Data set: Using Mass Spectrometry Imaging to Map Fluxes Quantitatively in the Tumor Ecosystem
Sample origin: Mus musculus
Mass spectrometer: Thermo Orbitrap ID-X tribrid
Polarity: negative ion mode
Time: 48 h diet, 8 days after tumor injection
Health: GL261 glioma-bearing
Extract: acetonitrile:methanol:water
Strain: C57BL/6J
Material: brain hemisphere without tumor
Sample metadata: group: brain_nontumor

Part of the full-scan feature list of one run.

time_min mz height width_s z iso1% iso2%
0.69 297.153 9.4e4 10 - - -
0.69 418.776 9.3e4 9 - - -
0.69 673.480 9.1e4 5 - - -
0.69 329.248 8.9e4 8 - - -
0.69 721.503 7.9e4 7 - - -
0.69 840.566 7.6e4 7 - - -
0.69 415.753 6.5e4 7 - - -
0.69 773.533 6.5e4 14 - - -
0.69 808.511 6.0e4 9 - - -
0.69 103.039 5.5e4 15 - - -
0.69 327.225 5.3e4 7 - - -
0.69 380.254 3.8e4 7 - - -
0.69 91.021 3.4e4 26 - - -
0.72 303.233 2.0e7 10 1 20 2
0.72 283.264 1.4e7 8 1 20 2
0.72 281.249 5.7e6 10 1 19 6
0.72 327.233 2.5e6 8 1 21 3
0.72 313.238 1.3e6 10 1 16 -
0.72 255.229 6.5e5 8 1 20 -
0.72 331.264 2.8e5 8 1 16 -
0.72 255.227 2.0e5 12 - - -
0.72 265.148 2.0e5 9 1 21 -
0.72 305.248 1.9e5 10 1 20 -
0.72 173.496 1.8e5 8 - - -
0.72 329.269 1.6e5 7 - - -
0.72 199.170 1.6e5 9 - - -
0.72 309.280 1.4e5 10 1 22 -
0.72 248.080 1.3e5 10 - - -
0.72 236.102 1.1e5 7 - - -
0.72 269.249 1.1e5 10 - - -
0.72 239.068 1.1e5 7 - - -
0.72 301.238 9.7e4 10 - - -
0.72 92.726 9.3e4 9 - - -
0.72 307.264 6.7e4 8 - - -
0.72 92.838 6.2e4 7 - - -
0.72 75.808 5.7e4 10 - - -
0.72 70.816 3.9e4 8 - - -
0.72 249.150 3.6e4 7 - - -
0.72 299.259 2.8e4 10 - - -
0.75 255.233 1.0e7 10 1 18 1
0.75 236.106 2.4e6 8 1 13 -
0.75 221.155 1.8e6 10 1 12 -
0.75 239.129 8.8e5 8 1 17 -
0.75 171.138 7.0e5 10 - - -
0.75 195.139 5.3e5 7 1 11 -
0.75 279.233 4.6e5 10 1 21 25
0.75 253.218 3.5e5 10 1 20 24
0.75 220.147 3.3e5 10 1 25 -
0.75 309.171 1.9e5 10 1 16 -
0.75 241.217 1.1e5 8 1 23 -
0.75 248.582 6.7e4 8 - - -
0.75 277.217 4.3e4 7 - - -
0.75 269.213 3.7e4 7 - - -
0.75 241.145 3.1e4 12 - - -
0.75 243.196 2.9e4 7 - - -
0.75 154.063 2.8e4 8 - - -
0.75 185.153 2.7e4 14 - - -
0.77 293.176 1.7e7 10 1 18 1
0.77 157.122 1.3e6 8 - - -
0.77 213.186 4.9e5 8 1 15 -
0.77 227.202 3.5e5 10 1 15 -
0.77 185.155 2.9e5 7 - - -
0.77 173.494 1.2e5 17 - - -
0.77 143.107 8.8e4 10 - - -
0.77 200.174 8.3e4 8 - - -
0.77 587.358 5.1e4 7 - - -
0.77 187.134 4.8e4 15 - - -
0.77 73.294 4.4e4 8 - - -
0.77 301.217 3.6e4 12 - - -
0.80 790.538 4.1e5 8 1 41 15
0.80 766.539 2.2e5 10 1 44 14
0.80 774.544 1.9e5 8 1 52 17
0.80 762.507 1.8e5 10 1 55 -
0.80 746.512 1.7e5 8 - - -
0.80 173.118 1.2e5 8 - - -
0.80 772.528 1.0e5 8 - - -
0.80 169.123 9.0e4 8 - - -
0.80 750.543 7.9e4 8 1 27 -
0.80 203.129 7.1e4 8 - - -
0.80 748.528 6.7e4 8 1 50 -
0.80 159.130 6.2e4 7 - - -
0.80 788.522 5.6e4 7 - - -
0.80 285.223 5.5e4 10 - - -
0.80 159.127 5.5e4 7 - - -
0.80 183.139 5.4e4 8 - - -
0.80 213.150 5.2e4 8 - - -
0.80 89.024 5.2e4 17 - - -
0.80 171.102 5.0e4 5 - - -
0.80 568.267 4.9e4 10 1 43 -
0.80 229.145 4.5e4 12 - - -
0.80 722.512 3.5e4 10 1 57 -
0.80 197.155 3.4e4 10 - - -
0.80 742.540 3.3e4 7 - - -
0.83 103.040 4.5e5 17 - - -
0.83 820.571 3.7e5 10 1 48 12
0.83 794.554 1.4e5 8 1 36 10
0.83 141.092 1.2e5 5 - - -
0.83 842.555 8.9e4 10 1 55 28
0.83 866.554 7.4e4 8 1 56 -
0.83 177.092 7.2e4 8 - - -
